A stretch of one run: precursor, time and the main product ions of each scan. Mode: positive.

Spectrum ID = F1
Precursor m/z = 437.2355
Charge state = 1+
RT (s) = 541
# mz	norm. int. (%)
319.0659	1
360.1153	1
373.0465	1
374.0939	1
375.2243	1
376.2167	2
377.1620	1
390.1035	1
391.1465	1
392.1761	2
393.1680	4
394.2832	1
400.1608	1
401.1446	3
402.1319	1
405.1869	1
418.1757	7
419.1489	22
420.1372	6
427.9222	1
437.2353	100

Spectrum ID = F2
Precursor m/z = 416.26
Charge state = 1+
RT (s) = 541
# mz	norm. int. (%)
132.9454	37
133.9987	10
177.0070	26
178.0637	9
221.0137	16
222.0817	8
265.0825	8
266.1431	7
283.0561	4
309.1118	9
310.0966	6
327.1671	16
328.1449	14
332.2447	4
352.1361	3
354.1324	9
356.1729	6
357.1696	3
358.2616	3
370.2321	12
371.2492	20
372.1947	32
373.1499	4
380.1545	10
381.1058	7
384.2592	6
386.2271	3
388.3114	10
397.0754	10
398.1176	100
399.0903	31
406.9645	6

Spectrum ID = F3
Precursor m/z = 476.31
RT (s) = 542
# mz	norm. int. (%)
232.0697	7
306.2500	4
330.1295	3
343.1495	3
344.3156	3
372.3137	3
403.0749	4
404.2387	4
405.0847	4
412.0604	3
413.3121	3
414.1930	6
415.1752	30
416.2555	5
417.1474	3
418.3684	3
423.0722	6
429.2000	3
430.1869	10
431.2859	9
432.2289	15
433.2187	10
440.1888	14
441.1599	9
444.1255	4
446.2148	3
448.4015	3
457.2080	13
458.1849	100
459.0865	46
467.1013	4

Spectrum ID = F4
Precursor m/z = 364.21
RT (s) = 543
# mz	norm. int. (%)
171.0538	3
199.1380	6
205.1638	5
206.2542	4
212.1023	5
218.1984	7
229.1428	4
264.1146	4
300.1302	5
301.2020	3
302.1271	9
303.1873	3
304.0868	7
306.1075	10
310.2183	4
317.2578	6
318.1525	18
319.2630	9
320.2154	13
321.2719	4
327.1202	3
328.1858	11
328.9806	4
332.2160	4
336.2822	3
345.2265	24
346.1476	100
347.1208	23
354.9891	6

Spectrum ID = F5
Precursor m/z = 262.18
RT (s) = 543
# mz	norm. int. (%)
146.1088	6
147.1204	3
168.0628	4
174.0945	10
175.0151	3
193.1315	13
202.1581	4
206.1960	4
216.1784	39
217.2007	3
218.1993	6
220.0798	3
234.2520	5
244.1309	100
245.1630	10
246.1444	3

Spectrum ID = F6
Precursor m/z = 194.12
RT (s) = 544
# mz	norm. int. (%)
148.0406	33
166.1134	9
175.9631	100

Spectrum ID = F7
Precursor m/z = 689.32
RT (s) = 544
# mz	norm. int. (%)
431.2859	3
454.2083	5
488.7482	3
499.4736	3
518.3359	4
555.2711	4
573.6783	3
586.1315	4
586.7517	9
605.2292	4
622.2023	3
624.8577	3
627.0211	13
628.1428	8
628.9095	5
629.5361	4
633.7927	3
641.2056	4
642.9933	7
644.3050	9
644.9117	10
645.4478	12
649.1636	3
652.3436	3
653.2966	24
654.2502	4
657.3157	4
670.3614	33
671.2637	100
672.1274	25
680.0029	4

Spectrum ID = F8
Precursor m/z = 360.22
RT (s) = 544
# mz	norm. int. (%)
147.9954	3
188.2169	5
190.0976	4
216.1739	8
217.0472	3
244.1745	3
256.0870	3
260.2478	3
262.1592	4
280.2430	4
286.0761	5
287.0821	4
288.1879	5
296.0687	3
297.0552	4
298.0747	10
299.1900	7
300.1029	6
314.1978	28
315.1960	8
316.1878	24
317.1487	8
324.1741	12
325.1522	8
328.1480	4
329.3134	4
332.1334	6
341.2341	16
342.1356	100
343.1306	39
350.6611	4
351.4218	4

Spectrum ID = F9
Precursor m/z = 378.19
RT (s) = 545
# mz	norm. int. (%)
290.2245	4
316.3076	5
318.1847	4
332.1486	9
333.1625	5
334.1314	11
335.1524	4
342.1761	5
359.2315	15
360.2060	100
361.1505	23

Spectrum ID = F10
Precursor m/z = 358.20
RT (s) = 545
# mz	norm. int. (%)
148.0382	6
190.1000	16
205.2384	4
214.1458	4
216.2084	3
228.0714	3
230.0845	4
231.0698	3
256.2642	3
268.2948	5
270.2548	3
284.2365	6
285.1133	4
286.1969	10
287.0262	3
294.1588	6
296.1659	7
297.1352	6
298.1349	15
299.1808	4
300.2759	4
312.1532	19
313.0914	12
314.2046	19
315.3206	5
321.1300	4
322.1695	14
323.1680	5
327.1582	3
330.1662	6
339.2667	13
340.1424	100
341.1051	30
349.1556	4
349.6594	4

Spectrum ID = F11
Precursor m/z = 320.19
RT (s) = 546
# mz	norm. int. (%)
246.1694	5
256.1158	3
258.1575	5
260.2115	9
262.0760	4
274.1563	13
276.2288	10
284.2399	6
288.1402	4
292.1704	8
302.1568	100
302.9532	9

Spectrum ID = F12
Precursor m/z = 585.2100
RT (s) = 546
# mz	norm. int. (%)
368.3143	3
415.0736	5
425.3560	4
436.2191	3
479.2909	3
486.3143	3
499.2943	3
511.0923	4
513.2336	4
522.3842	4
523.2555	8
525.1430	5
526.3123	5
532.1492	4
539.2492	4
540.2744	16
541.2529	20
542.1198	9
548.3325	9
549.1935	17
550.1658	5
552.4998	6
554.0099	5
566.2432	55
567.1693	100
568.1121	31
575.9487	12
576.7442	8

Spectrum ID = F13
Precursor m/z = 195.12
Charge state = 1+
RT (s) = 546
# mz	norm. int. (%)
138.0348	20
148.0450	35
149.0678	25
153.0380	4
166.0448	9
167.1605	10
175.8806	94
176.9608	100
178.0453	5

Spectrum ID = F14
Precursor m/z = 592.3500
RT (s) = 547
# mz	norm. int. (%)
232.0312	4
260.2635	4
304.1867	5
374.2224	16
376.2939	7
404.3201	4
411.0302	3
464.1857	3
486.1782	3
488.2009	3
510.1203	4
511.1725	4
519.8332	3
528.1539	3
530.1627	8
532.3507	18
533.4239	10
538.1001	4
539.0316	6
546.1880	4
547.3566	6
548.3387	22
549.2275	8
555.8901	11
556.8481	9
560.2632	5
573.2175	4
574.1744	100
575.1784	59
582.6640	5
583.6135	3

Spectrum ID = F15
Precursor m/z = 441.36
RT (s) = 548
# mz	norm. int. (%)
220.2426	6
262.1096	5
276.1430	11
277.0631	4
334.1168	11
335.1541	8
377.0969	5
378.1245	4
379.1723	8
380.1691	5
387.2089	3
395.0609	10
396.2106	9
397.1274	14
398.2524	9
405.1209	15
406.1346	6
409.0051	5
411.1377	15
412.2374	17
413.1450	5
423.1276	100
424.1327	50
425.2185	4
431.7035	3
432.2350	3

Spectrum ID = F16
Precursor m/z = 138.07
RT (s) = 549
# mz	norm. int. (%)
68.9488	13
81.9321	8
93.0556	8
95.0322	20
95.9316	98
97.0364	20
109.9120	56
111.0030	4
119.9626	100
127.8749	3

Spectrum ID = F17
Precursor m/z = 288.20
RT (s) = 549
# mz	norm. int. (%)
150.0670	31
174.2206	4
190.1085	6
190.9449	3
199.1235	61
214.0604	11
215.2003	4
216.1146	4
217.1129	4
218.1044	13
226.1517	4
227.2470	3
228.2556	16
230.0038	6
232.0636	7
242.1112	22
243.0988	5
244.0498	21
245.0919	6
252.0258	11
255.9311	5
258.0479	3
260.2245	10
270.1465	100
271.0952	19
273.2559	3

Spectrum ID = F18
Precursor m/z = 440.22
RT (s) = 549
# mz	norm. int. (%)
177.1188	4
178.0843	9
219.1055	4
220.1454	34
221.1976	5
230.2600	4
244.1617	10
248.1428	14
262.1478	18
263.0692	18
276.1338	39
277.1601	7
334.1653	65
335.1776	13
341.2293	3
360.0639	3
376.1963	7
378.2061	14
379.2558	4
380.3258	4
381.0661	3
386.2261	5
393.2584	3
394.2101	8
395.3000	4
396.2562	11
397.2618	4
404.1582	18
405.1060	5
408.1043	6
410.2028	71
411.1958	19
421.3057	21
422.2526	100
423.2152	30
431.4607	3

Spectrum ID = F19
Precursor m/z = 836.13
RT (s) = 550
# mz	norm. int. (%)
318.1282	3
381.2885	3
443.3495	4
515.0922	4
524.2285	4
535.8286	3
554.1709	6
628.0571	6
666.3139	4
675.8786	4
677.1271	5
692.4473	4
708.2897	6
712.2446	4
721.2372	11
731.5554	8
733.1971	5
735.1387	4
756.2673	8
763.3088	9
768.1716	4
773.7722	7
781.8177	14
791.3973	8
792.0985	19
792.7250	6
799.1560	14
800.2949	17
800.9897	4
804.5422	3
809.5804	4
814.1353	10
817.1711	68
818.1126	100
818.9533	13
826.8613	6

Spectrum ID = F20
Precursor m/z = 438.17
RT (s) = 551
# mz	norm. int. (%)
194.0560	6
289.2746	4
317.0557	8
340.2380	3
349.1404	3
374.1359	6
376.2962	5
378.1419	5
392.1135	16
393.2565	12
394.1699	12
395.0981	3
401.2374	4
402.1964	15
403.1862	6
408.0516	3
419.2020	41
420.1771	100
421.1431	28
428.7889	3

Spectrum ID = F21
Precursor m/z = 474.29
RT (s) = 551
# mz	norm. int. (%)
235.0443	4
289.1329	4
327.1756	4
329.0364	4
341.2087	4
343.1273	6
351.0629	3
382.2298	4
385.2053	6
387.3357	3
392.2182	3
394.2666	5
410.1207	4
411.1137	12
412.1880	11
413.0986	14
414.1250	4
415.2643	3
420.9380	4
427.2544	3
428.1371	11
429.0913	60
430.1621	23
431.2196	4
438.2176	15
439.1673	10
442.2548	4
445.5029	4
455.3182	19
456.1870	100
457.2371	46
464.8320	6
465.5389	3

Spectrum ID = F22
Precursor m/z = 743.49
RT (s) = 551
# mz	norm. int. (%)
244.3040	5
442.0943	6
469.1188	5
555.8300	4
580.2690	3
581.1335	4
590.0176	5
595.0028	3
598.1985	3
621.3478	4
645.2407	4
649.5438	4
655.2200	5
656.0920	5
662.2730	5
663.1902	12
665.8501	4
670.3348	6
672.1671	6
679.1554	6
681.3157	8
697.0294	8
699.3373	18
700.3556	13
707.1462	15
708.0653	15
711.3070	7
712.1917	4
715.4110	4
721.9163	9
724.6105	16
725.1839	100
726.0846	35
727.6746	4
731.8616	6
733.8288	13

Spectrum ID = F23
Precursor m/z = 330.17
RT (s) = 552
# mz	norm. int. (%)
270.1331	18
284.1127	6
286.1122	4
294.1690	7
312.1087	100
313.0582	8
330.1739	21

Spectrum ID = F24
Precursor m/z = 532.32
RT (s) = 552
# mz	norm. int. (%)
370.2627	100
371.3262	19
400.3315	26
401.2710	8
430.2112	34
431.4052	8
472.2600	4
478.2827	3
486.2148	4
488.2097	8
496.2078	8
497.0376	8
500.0015	6
514.1940	49
515.1543	26
523.5115	3

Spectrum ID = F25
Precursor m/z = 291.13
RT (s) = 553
# mz	norm. int. (%)
138.0758	4
147.1120	3
176.1643	4
189.1541	3
191.1651	3
202.0879	3
204.0649	4
216.0851	18
217.0831	15
220.1122	7
229.1129	4
230.1458	5
231.1100	8
232.0672	18
233.0719	3
234.0157	4
244.1027	6
245.1090	32
246.0860	10
247.1254	12
249.1704	7
255.1361	5
256.2090	3
259.1843	3
260.2578	3
261.1245	7
262.1910	5
263.2041	12
272.1729	29
273.0695	100
274.0836	11

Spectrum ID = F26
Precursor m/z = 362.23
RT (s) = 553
# mz	norm. int. (%)
220.0849	8
248.0770	3
262.1612	8
282.2788	3
288.1702	3
298.2245	4
299.1012	5
300.2626	7
301.0984	4
302.1177	9
315.1650	3
316.1540	18
317.0675	10
318.1412	15
319.1426	3
326.2646	25
327.1147	4
330.1357	4
333.1477	5
334.1183	5
343.1815	14
344.1712	100
345.1357	29
353.2756	4

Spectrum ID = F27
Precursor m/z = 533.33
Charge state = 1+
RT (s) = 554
# mz	norm. int. (%)
370.3277	100
371.3076	60
372.4003	7
400.2700	27
401.2989	15
402.2511	3
430.3459	37
431.3391	19
432.3969	5
471.2795	5
472.1443	6
473.0421	3
486.9926	5
488.2291	4
489.1585	7
490.1853	4
497.2044	7
498.0376	5
514.4001	12
515.2335	51
516.1765	24
524.2437	5

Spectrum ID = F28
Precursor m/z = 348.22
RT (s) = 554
# mz	norm. int. (%)
124.1030	6
174.1398	3
234.2147	3
260.1888	7
270.1600	12
272.2886	4
274.2260	5
286.1221	7
288.2285	20
289.1683	3
290.0556	3
298.1369	14
302.2175	16
303.1317	6
304.2357	14
305.2238	4
312.1856	12
313.0707	4
316.2372	49
320.1702	5
329.2509	7
330.1684	100
331.0850	19

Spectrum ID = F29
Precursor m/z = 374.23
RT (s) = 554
# mz	norm. int. (%)
190.0584	4
216.2224	6
220.1324	9
227.2794	3
270.1099	3
276.2309	5
284.1034	5
286.1834	3
287.1086	3
288.2488	3
296.1281	6
298.1769	5
300.1085	4
312.1623	13
313.2761	9
314.2661	8
315.2161	7
316.1744	6
328.1060	11
329.1730	9
330.1330	45
331.1661	14
332.1330	3
338.1507	12
338.9867	6
342.0615	8
344.0669	4
346.1688	6
347.1861	4
355.3005	14
356.2288	100
357.1521	44
365.1754	4

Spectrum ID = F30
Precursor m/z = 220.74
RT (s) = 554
# mz	norm. int. (%)
122.0426	8
149.0204	3
150.0077	4
161.0166	9
162.0282	5
163.0983	4
164.1331	9
165.0657	3
165.9971	4
174.2131	16
175.0560	17
176.0076	11
177.0701	32
178.1007	16
179.0796	9
185.1216	4
187.9244	8
188.9991	4
190.1890	6
192.0670	23
193.1904	13
202.0813	100
203.0123	91
204.0262	9
210.9722	4

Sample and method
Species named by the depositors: Coral reef sea water
Acquired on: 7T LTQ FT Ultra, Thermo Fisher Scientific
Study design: Dissolved organic matter in reef seawater was profiled to test how sponge metabolism changes its composition. Seawater entering (inhalant) and exiting (exhalent) two Caribbean sponge species was compared with off reef seawater.
Sample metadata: material: seawater dissolved organic matter extract; setting: near-shore hard bottom reef; treatment: off reef seawater; method: reverse phase LC, positive ESI, FT-ICR
Dataset: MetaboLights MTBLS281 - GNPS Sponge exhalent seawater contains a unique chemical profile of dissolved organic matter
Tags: Coral reef sea water
